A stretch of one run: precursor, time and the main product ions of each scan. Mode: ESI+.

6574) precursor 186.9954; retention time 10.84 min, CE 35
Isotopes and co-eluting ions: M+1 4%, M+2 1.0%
104.9920[999]
57.0697[14]
41.0385[10]

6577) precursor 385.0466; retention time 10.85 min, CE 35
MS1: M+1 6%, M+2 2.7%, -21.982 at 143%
189.0046[999]
385.0466[106]
219.0311[71]
190.0078[17]
62.9815[13]

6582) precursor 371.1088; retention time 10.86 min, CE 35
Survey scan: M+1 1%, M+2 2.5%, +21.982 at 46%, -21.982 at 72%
219.0309[999]
91.0570[14]
73.0465[13]

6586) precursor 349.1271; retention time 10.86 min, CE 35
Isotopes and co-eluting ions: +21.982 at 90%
197.0490[999]
179.0384[17]
62.9815[13]

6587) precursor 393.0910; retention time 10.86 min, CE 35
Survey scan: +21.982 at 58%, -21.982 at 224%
219.0311[999]
197.0490[874]
393.0907[118]
62.9816[16]
59.0603[11]

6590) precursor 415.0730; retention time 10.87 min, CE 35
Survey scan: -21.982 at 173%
219.0309[999]
415.0730[98]
119.0852[28]
59.0601[12]

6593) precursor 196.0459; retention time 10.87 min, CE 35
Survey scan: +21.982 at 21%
45.0333[999]
73.0282[917]
196.0456[601]
131.9614[527]
155.8228[508]
71.9129[498]

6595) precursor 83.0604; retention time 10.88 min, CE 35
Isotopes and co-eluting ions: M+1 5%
42.0337[999]

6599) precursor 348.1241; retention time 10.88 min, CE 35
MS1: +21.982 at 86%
197.0489[999]
196.0456[113]
62.9815[14]
179.0385[13]

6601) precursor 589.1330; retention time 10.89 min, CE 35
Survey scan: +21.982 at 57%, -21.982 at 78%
219.0309[999]
415.0723[796]
197.0489[341]
589.1315[93]
393.0894[15]

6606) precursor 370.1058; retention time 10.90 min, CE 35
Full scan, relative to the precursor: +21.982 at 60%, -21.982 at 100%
219.0308[999]
218.0275[110]

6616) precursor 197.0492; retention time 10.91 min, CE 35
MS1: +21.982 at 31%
197.0488[999]
62.9815[596]
162.1639[152]
163.1545[133]
61.9984[113]

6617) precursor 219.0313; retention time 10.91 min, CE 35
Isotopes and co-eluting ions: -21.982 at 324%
219.0307[999]
129.9042[203]
59.0602[202]
202.9970[197]
62.9816[187]
45.0334[180]
129.9209[177]
66.0447[166]
49.0488[154]

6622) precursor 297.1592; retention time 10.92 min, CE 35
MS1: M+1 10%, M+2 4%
59.0601[999]
239.1056[82]
131.1175[19]

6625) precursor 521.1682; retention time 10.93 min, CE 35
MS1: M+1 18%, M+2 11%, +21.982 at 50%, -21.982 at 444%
283.0696[999]
261.0876[58]
284.0722[41]
521.1676[20]

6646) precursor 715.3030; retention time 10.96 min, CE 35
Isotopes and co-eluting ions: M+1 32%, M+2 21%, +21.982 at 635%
239.1058[999]
477.2036[82]
240.1087[24]
131.1176[21]

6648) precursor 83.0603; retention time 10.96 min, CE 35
42.0337[999]

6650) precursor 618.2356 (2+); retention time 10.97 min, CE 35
261.0875[999]
499.1857[325]
262.0907[33]
500.1884[16]

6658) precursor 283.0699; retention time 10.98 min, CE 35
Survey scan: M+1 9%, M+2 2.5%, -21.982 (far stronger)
283.0696[999]
152.9588[49]
157.1329[37]
59.0603[25]
221.9950[23]
51.0573[22]
83.0716[22]
181.8544[21]
129.1407[20]

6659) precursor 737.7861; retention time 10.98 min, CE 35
261.0877[999]
499.1858[174]
262.0906[82]
500.1888[38]
302.1142[14]

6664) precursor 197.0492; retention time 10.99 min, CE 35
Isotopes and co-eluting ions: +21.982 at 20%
72.0441[999]
183.8536[610]
70.0650[574]
81.8834[557]
125.0203[543]
86.0959[498]

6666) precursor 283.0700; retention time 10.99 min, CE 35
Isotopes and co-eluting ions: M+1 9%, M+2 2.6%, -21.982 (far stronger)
239.1056[999]
214.0535[792]
130.0571[685]
102.0438[613]

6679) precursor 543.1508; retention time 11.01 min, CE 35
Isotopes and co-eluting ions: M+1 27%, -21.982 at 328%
283.0695[999]
543.1492[58]
284.0722[39]

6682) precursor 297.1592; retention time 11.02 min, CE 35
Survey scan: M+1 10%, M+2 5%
59.0602[999]
239.1057[75]
131.1176[20]

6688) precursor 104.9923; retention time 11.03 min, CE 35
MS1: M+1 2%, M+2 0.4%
64.0155[999]
44.0493[164]
69.9336[66]
61.0551[57]

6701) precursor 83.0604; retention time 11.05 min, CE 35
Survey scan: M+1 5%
42.0337[999]

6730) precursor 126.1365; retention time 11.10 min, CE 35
62.0885[999]
44.0495[989]
80.0494[529]
119.0612[500]
124.1420[470]
124.1366[467]

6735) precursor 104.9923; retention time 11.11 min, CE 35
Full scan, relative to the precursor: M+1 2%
64.0156[999]
44.0494[120]
50.7256[119]
95.4117[90]
95.0490[80]
83.4707[74]
102.2830[71]
52.7421[69]
64.4242[68]
45.6513[66]

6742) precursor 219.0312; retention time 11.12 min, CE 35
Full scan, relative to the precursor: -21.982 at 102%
50.7252[999]
178.2877[520]
206.0685[379]
176.2395[366]
103.3531[339]
145.3272[328]
164.0166[321]
132.6148[316]
80.6095[313]
88.5098[311]
61.3301[304]
67.7930[291]
46.0063[267]

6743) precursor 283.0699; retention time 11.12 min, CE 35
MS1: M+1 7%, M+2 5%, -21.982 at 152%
242.9730[999]
67.0584[834]
47.0179[788]
53.9846[670]

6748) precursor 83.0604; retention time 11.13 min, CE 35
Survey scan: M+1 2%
42.0337[999]

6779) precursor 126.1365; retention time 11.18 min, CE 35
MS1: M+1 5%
62.0885[999]
44.0493[650]
83.0605[636]
86.1028[515]

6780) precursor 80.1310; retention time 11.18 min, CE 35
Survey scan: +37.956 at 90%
62.0885[999]
60.0744[362]
44.0463[222]
71.0815[144]

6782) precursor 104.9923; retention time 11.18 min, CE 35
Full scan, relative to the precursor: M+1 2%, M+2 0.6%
64.0156[999]
50.7250[120]
95.0488[99]
44.0493[83]
66.4727[76]
40.2931[74]
62.3730[74]
49.8014[74]
58.5861[73]
89.6499[73]
49.1627[73]
99.1862[72]
56.4119[72]
98.5893[71]
57.3372[71]
88.3080[70]
48.4683[63]
72.6488[62]
78.3924[61]

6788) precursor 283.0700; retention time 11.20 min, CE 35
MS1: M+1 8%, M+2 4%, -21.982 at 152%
283.0695[999]
279.7918[124]
258.7410[115]
83.0858[93]

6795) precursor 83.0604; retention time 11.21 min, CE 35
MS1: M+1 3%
42.0337[999]

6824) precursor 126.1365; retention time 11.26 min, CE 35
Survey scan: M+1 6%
62.0886[999]
44.0494[573]

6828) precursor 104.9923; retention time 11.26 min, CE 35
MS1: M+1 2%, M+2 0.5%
64.0155[999]
50.7248[154]
44.0493[107]
95.0488[96]
65.7584[87]
79.4360[85]
47.5345[68]

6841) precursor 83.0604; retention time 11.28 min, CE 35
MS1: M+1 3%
42.0337[999]

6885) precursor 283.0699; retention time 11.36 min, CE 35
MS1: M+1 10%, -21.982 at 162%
283.0699[999]
149.6143[343]
149.6019[313]
149.6254[311]
164.9295[267]
127.3942[263]
110.4351[255]
116.6932[248]
149.7743[237]
59.7450[235]
117.3108[232]
67.4839[231]
58.7787[223]

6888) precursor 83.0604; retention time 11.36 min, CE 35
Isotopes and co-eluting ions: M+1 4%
42.0337[999]

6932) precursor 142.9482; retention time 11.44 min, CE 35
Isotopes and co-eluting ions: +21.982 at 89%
61.0282[999]
43.0177[347]
42.0337[152]
65.0607[36]

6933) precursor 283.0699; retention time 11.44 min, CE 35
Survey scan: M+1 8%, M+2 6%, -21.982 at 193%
283.0699[999]
149.6156[472]
149.6046[418]
62.9815[410]
149.6384[371]
139.4063[363]
156.3772[357]
188.6648[357]
98.0804[354]
149.6255[341]
123.4086[335]
97.5902[325]
68.8599[324]
244.6457[323]
70.2739[323]
149.5919[316]
49.8636[311]
233.6054[300]
62.1032[299]

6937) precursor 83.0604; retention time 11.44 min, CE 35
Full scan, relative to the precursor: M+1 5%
42.0337[999]

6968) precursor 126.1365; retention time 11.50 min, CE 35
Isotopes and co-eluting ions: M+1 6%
62.0886[999]
49.9162[498]
109.0759[474]

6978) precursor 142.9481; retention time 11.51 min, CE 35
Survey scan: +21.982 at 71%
61.0282[999]
43.0177[464]
42.0337[160]
71.0601[41]

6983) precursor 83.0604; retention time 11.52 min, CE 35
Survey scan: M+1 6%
42.0337[999]

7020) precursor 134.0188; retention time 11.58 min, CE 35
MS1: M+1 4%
126.9001[999]
59.0310[851]
79.8833[810]
107.0427[809]

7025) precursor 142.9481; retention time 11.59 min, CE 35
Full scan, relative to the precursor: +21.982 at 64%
61.0282[999]
43.0177[389]
42.0337[155]
50.7249[62]
72.2417[38]
85.6889[34]
62.1862[33]
94.4891[33]
82.6654[32]
88.6090[32]
45.8519[32]
59.1928[32]
76.3971[29]

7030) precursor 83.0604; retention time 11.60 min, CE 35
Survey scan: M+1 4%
42.0337[999]

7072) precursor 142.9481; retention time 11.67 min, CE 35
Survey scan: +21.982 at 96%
61.0282[999]
43.0177[387]
42.0337[114]
78.8794[42]

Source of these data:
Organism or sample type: Homo sapiens
Acquired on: Thermo Orbitrap Fusion Lumos Tribrid
Health: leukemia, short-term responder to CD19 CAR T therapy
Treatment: untreated control
Method: HILIC positive mode
Material: CAR-T cells
Sample: outcome: Short term responders
Study: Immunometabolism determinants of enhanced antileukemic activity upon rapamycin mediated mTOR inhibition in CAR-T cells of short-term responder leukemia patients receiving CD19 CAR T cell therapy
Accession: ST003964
